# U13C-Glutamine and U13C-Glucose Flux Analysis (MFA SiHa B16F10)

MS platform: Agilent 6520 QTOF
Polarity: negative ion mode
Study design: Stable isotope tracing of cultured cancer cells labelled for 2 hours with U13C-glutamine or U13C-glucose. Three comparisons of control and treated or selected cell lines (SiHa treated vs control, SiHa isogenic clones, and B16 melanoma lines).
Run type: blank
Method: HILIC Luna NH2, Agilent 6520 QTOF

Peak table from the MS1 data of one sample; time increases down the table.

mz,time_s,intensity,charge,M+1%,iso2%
347.214,896,8.2e2,-,-,-
463.272,896,8.0e2,-,-,-
289.061,897,7.9e2,-,-,-
268.903,897,7.5e2,-,-,-
307.080,898,1.2e3,-,-,-
372.864,898,7.4e2,-,-,-
214.914,899,1.5e3,-,-,-
366.886,899,1.3e3,-,-,-
457.291,899,8.8e2,-,-,-
209.934,900,8.8e2,-,-,-
434.290,900,7.6e2,-,-,-
412.819,900,7.4e2,-,-,-
138.938,901,9.4e2,-,-,-
311.901,902,1.1e3,-,-,-
196.902,902,9.9e2,-,-,-
211.076,902,8.9e2,-,-,-
171.139,902,7.8e2,-,-,-
517.091,902,7.6e2,-,-,-
208.070,903,1.1e3,-,-,-
283.264,905,1.7e3,-,-,-
314.024,905,1.3e3,-,-,-
459.309,905,1.2e3,-,-,-
1030.010,905,1.1e3,-,-,-
691.977,905,9.3e2,-,-,-
285.047,905,7.9e2,-,-,-
489.290,908,8.6e2,-,-,-
347.209,908,7.9e2,-,-,-
194.936,909,1.5e3,-,-,-
314.525,909,7.9e2,-,-,-
337.899,910,1.3e3,-,-,-
261.126,910,9.6e2,-,-,-
390.254,910,8.7e2,-,-,-
461.285,911,1.3e3,-,-,-
235.181,912,9.5e2,-,-,-
247.044,913,1.4e3,-,-,-
314.027,913,1.4e3,-,-,-
473.289,913,1.4e3,-,-,-
434.293,914,1.2e3,-,-,-
463.281,914,9.4e2,-,-,-
457.288,914,8.7e2,-,-,-
366.889,916,1.0e3,-,-,-
405.159,917,1.5e3,-,-,-
335.900,917,1.1e3,-,-,-
430.246,917,7.6e2,-,-,-
177.034,918,1.2e3,-,-,-
253.018,918,9.6e2,-,-,-
310.090,919,9.0e2,-,-,-
138.936,920,9.8e2,-,-,-
418.246,920,9.0e2,-,-,-
440.868,920,8.5e2,-,-,-
146.030,920,8.4e2,-,-,-
351.183,920,7.5e2,-,-,-
406.239,921,8.9e2,-,-,-
201.025,921,8.9e2,-,-,-
435.279,922,1.0e3,-,-,-
461.286,923,1.2e3,-,-,-
304.168,923,9.7e2,-,-,-
310.087,923,9.1e2,-,-,-
431.233,923,9.0e2,-,-,-
438.966,923,8.4e2,-,-,-
457.295,924,7.9e2,-,-,-
314.023,925,1.7e3,-,-,-
607.378,925,8.8e2,-,-,-
271.096,926,1.2e3,-,-,-
390.249,926,1.2e3,-,-,-
266.152,926,1.1e3,-,-,-
176.977,926,8.2e2,-,-,-
331.269,926,7.6e2,-,-,-
489.292,927,9.7e2,-,-,-
432.263,928,1.5e3,-,-,-
361.190,928,1.2e3,-,-,-
177.037,928,1.1e3,-,-,-
211.076,928,9.6e2,-,-,-
514.947,929,1.6e3,-,-,-
328.058,929,1.1e3,-,-,-
253.021,929,9.1e2,-,-,-
340.980,929,8.1e2,-,-,-
459.304,930,1.2e3,-,-,-
265.004,930,1.2e3,-,-,-
235.111,930,9.2e2,-,-,-
363.204,930,8.9e2,-,-,-
152.930,931,1.2e3,-,-,-
177.033,931,1.2e3,-,-,-
176.976,931,9.3e2,-,-,-
257.922,931,8.5e2,-,-,-
475.303,933,1.4e3,-,-,-
233.047,935,1.1e3,-,-,-
257.925,935,9.1e2,-,-,-
334.144,935,7.5e2,-,-,-
310.092,936,1.2e3,-,-,-
489.284,936,8.8e2,-,-,-
459.307,937,1.4e3,-,-,-
325.163,937,1.0e3,-,-,-
211.080,937,9.5e2,-,-,-
435.279,937,9.4e2,-,-,-
372.867,937,7.9e2,-,-,-
261.128,938,7.8e2,-,-,-
265.008,939,1.4e3,-,-,-
272.884,939,8.7e2,-,-,-
340.983,939,7.8e2,-,-,-
